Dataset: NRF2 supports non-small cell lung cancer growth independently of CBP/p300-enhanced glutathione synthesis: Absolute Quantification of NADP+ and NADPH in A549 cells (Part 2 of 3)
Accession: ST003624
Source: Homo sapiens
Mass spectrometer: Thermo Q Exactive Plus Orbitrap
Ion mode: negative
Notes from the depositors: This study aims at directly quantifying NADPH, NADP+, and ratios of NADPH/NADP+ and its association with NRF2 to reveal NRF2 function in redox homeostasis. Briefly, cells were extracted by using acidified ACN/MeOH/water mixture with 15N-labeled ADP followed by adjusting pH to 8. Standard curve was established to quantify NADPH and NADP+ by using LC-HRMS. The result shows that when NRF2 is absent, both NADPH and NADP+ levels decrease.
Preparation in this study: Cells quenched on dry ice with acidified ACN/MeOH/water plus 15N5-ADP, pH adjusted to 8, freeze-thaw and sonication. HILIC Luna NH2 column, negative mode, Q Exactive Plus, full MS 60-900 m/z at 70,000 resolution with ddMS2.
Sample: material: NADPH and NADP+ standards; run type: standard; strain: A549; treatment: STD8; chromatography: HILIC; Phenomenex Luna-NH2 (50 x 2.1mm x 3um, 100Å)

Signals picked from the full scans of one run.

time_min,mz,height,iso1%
0.24,172.104,7.5e4,-
0.25,94.981,9.3e5,-
0.25,501.134,4.3e4,-
0.25,66.012,4.4e4,-
0.26,61.021,8.8e4,-
0.26,202.030,4.9e4,-
0.26,98.025,2.7e4,-
0.27,248.978,6.7e4,-
0.27,200.110,4.0e4,-
0.27,217.050,3.0e4,-
0.27,155.033,2.9e4,-
0.27,310.956,2.9e4,-
0.27,574.939,2.6e4,-
0.28,361.981,4.0e4,-
0.28,236.166,3.5e4,-
0.28,141.042,2.7e4,-
0.28,223.014,3.6e4,-
0.28,71.043,3.2e4,-
0.28,137.025,3.1e4,-
0.28,215.995,3.0e4,-
0.28,272.013,2.9e4,-
0.28,144.976,2.6e4,-
0.29,76.970,3.6e5,-
0.29,155.002,2.2e5,-
0.29,62.986,3.2e4,-
0.29,690.972,2.9e4,-
0.29,277.131,2.9e4,-
0.29,419.281,2.8e4,-
0.29,187.018,2.6e4,-
0.29,527.324,2.6e4,-
0.29,132.996,2.6e4,-
0.29,509.022,3.3e4,-
0.29,282.252,2.7e4,-
0.29,177.020,2.7e4,-
0.30,157.054,1.1e5,-
0.30,630.931,5.5e4,-
0.30,71.014,4.4e4,-
0.30,157.944,3.9e4,-
0.30,159.093,3.0e4,-
0.30,460.988,2.7e4,-
0.30,66.011,4.6e4,-
0.30,221.046,3.0e4,-
0.30,257.240,2.9e4,-
0.31,202.993,3.0e4,-
0.31,198.954,2.9e4,-
0.31,311.296,2.7e4,-
0.31,155.002,2.3e5,-
0.31,536.948,2.8e4,-
0.31,213.186,2.7e4,-
0.31,492.963,2.7e4,-
0.32,141.012,4.6e5,-
0.32,720.950,3.8e4,-
0.32,270.975,3.7e4,-
0.32,586.921,3.3e4,-
0.32,299.014,3.7e4,-
0.32,434.948,3.1e4,-
0.33,94.981,9.6e5,-
0.33,608.969,5.1e4,-
0.33,559.951,3.4e4,-
0.33,564.345,4.8e4,-
0.33,174.112,3.6e4,-
0.33,589.929,2.9e4,-
0.33,340.203,2.9e4,-
0.33,233.045,2.9e4,-
0.33,298.157,2.6e4,-
0.34,172.082,5.4e5,-
0.34,565.969,3.3e4,-
0.34,73.030,5.7e5,-
0.34,681.297,8.3e4,-
0.34,462.117,5.5e4,-
0.34,533.156,4.3e4,-
0.34,141.983,3.6e4,-
0.34,556.944,3.4e4,-
0.34,77.970,3.1e4,-
0.34,269.212,2.7e4,-
0.34,149.024,2.5e4,-
0.35,695.313,9.4e5,38
0.35,172.096,4.6e5,-
0.35,322.968,4.0e4,-
0.35,160.008,3.3e4,-
0.35,276.931,2.9e4,-
0.35,157.054,7.7e4,-
0.35,272.089,3.9e4,-
0.35,279.233,3.8e4,-
0.35,66.012,3.5e4,-
0.35,209.045,3.4e4,-
0.35,192.911,3.3e4,-
0.35,234.928,2.8e4,-
0.36,74.033,2.9e4,-
0.37,172.082,4.2e5,-
0.37,248.080,4.4e4,-
0.37,174.059,4.2e4,-
0.37,531.000,4.2e4,-
0.37,600.953,3.4e4,-
0.37,238.994,4.5e4,-
0.37,202.030,4.0e4,-
0.37,65.016,2.9e4,-
0.38,141.013,5.4e5,-
0.38,203.029,3.7e4,-
0.38,184.996,3.7e4,-
0.38,527.324,2.7e4,-
0.38,216.983,7.1e4,-
0.38,154.941,5.2e4,-
0.38,150.983,4.2e4,-
0.39,614.985,1.1e5,-
0.39,91.022,8.6e4,-
0.39,231.019,5.6e4,-
0.39,270.975,4.6e4,-
0.39,593.177,2.6e4,-
0.39,242.176,1.1e5,-
0.39,204.992,7.2e4,-
0.39,365.032,5.0e4,-
0.39,460.989,4.4e4,-
0.39,186.113,4.0e4,-
0.39,383.014,3.5e4,-
0.40,371.120,9.8e5,25
0.40,311.099,8.4e5,-
0.40,217.012,5.6e5,-
0.40,312.099,2.0e5,-
0.40,457.999,1.3e5,-
0.40,461.116,1.2e5,-
0.40,521.138,5.0e4,-
0.40,525.344,4.6e4,-
0.40,678.297,3.9e4,-
0.40,209.045,3.7e4,-
0.40,301.023,3.6e4,-
0.40,91.022,1.7e5,-
0.40,216.986,1.2e5,-
0.40,376.997,8.3e4,-
0.40,524.983,6.9e4,-
0.40,144.025,4.5e4,-
0.40,373.099,4.0e4,-
0.40,361.981,3.7e4,-
0.40,417.322,3.6e4,-
0.41,313.079,1.2e6,-
0.41,132.982,1.0e6,-
0.41,374.245,9.5e5,-
0.41,297.047,6.0e5,-
0.41,141.012,5.8e5,-
0.41,434.266,2.6e5,27
0.41,314.078,2.5e5,-
0.41,373.045,1.9e5,21
0.41,442.980,1.7e5,-
0.41,282.065,1.5e5,-
0.41,540.002,7.1e4,-
0.41,720.948,5.9e4,-
0.41,622.006,5.7e4,-
0.41,74.989,4.5e4,-
0.41,396.983,4.4e4,-
0.41,194.989,4.4e4,-
0.41,213.150,3.3e4,-
0.41,135.971,1.2e6,-
0.41,445.200,1.5e5,-
0.41,205.160,1.4e5,-
0.41,532.983,1.4e5,-
0.41,298.046,1.2e5,-
0.41,220.011,8.9e4,-
0.41,150.009,7.9e4,-
0.41,407.281,5.6e4,-
0.41,166.044,5.0e4,-
0.41,235.121,4.8e4,-
0.41,71.014,4.2e4,-
0.41,77.970,4.1e4,-
0.42,300.080,2.1e5,-
0.42,96.976,2.1e5,-
0.42,141.025,1.9e5,-
0.42,301.078,1.6e5,-
0.42,221.049,1.2e5,-
0.42,321.062,7.9e4,-
0.42,161.046,5.8e4,-
0.42,295.155,5.1e4,-
0.42,420.252,3.3e4,-
0.42,149.010,7.3e5,-
0.42,285.065,6.1e5,-
0.42,375.249,2.7e5,-
0.42,299.025,2.6e5,-
0.42,315.075,2.0e5,-
0.42,378.985,1.6e5,-
0.42,141.028,7.3e4,-
0.42,243.036,7.0e4,-
0.42,315.058,6.9e4,-
0.42,359.048,6.4e4,-
0.42,441.018,6.2e4,-
0.42,71.043,6.0e4,-
0.42,261.041,5.4e4,-
0.42,360.017,5.4e4,-
0.42,253.075,4.9e4,-
0.42,202.993,4.6e4,-
0.42,227.005,4.6e4,-
0.42,343.170,4.4e4,-
0.42,226.007,4.3e4,-
0.42,201.118,4.0e4,-
0.42,163.040,3.6e4,-
0.43,286.065,9.2e4,-
0.43,167.038,7.4e4,-
0.43,287.062,6.2e4,-
0.43,220.990,4.8e4,-
0.43,143.071,4.4e4,-
0.43,574.967,4.1e4,-
0.43,209.155,3.7e4,-
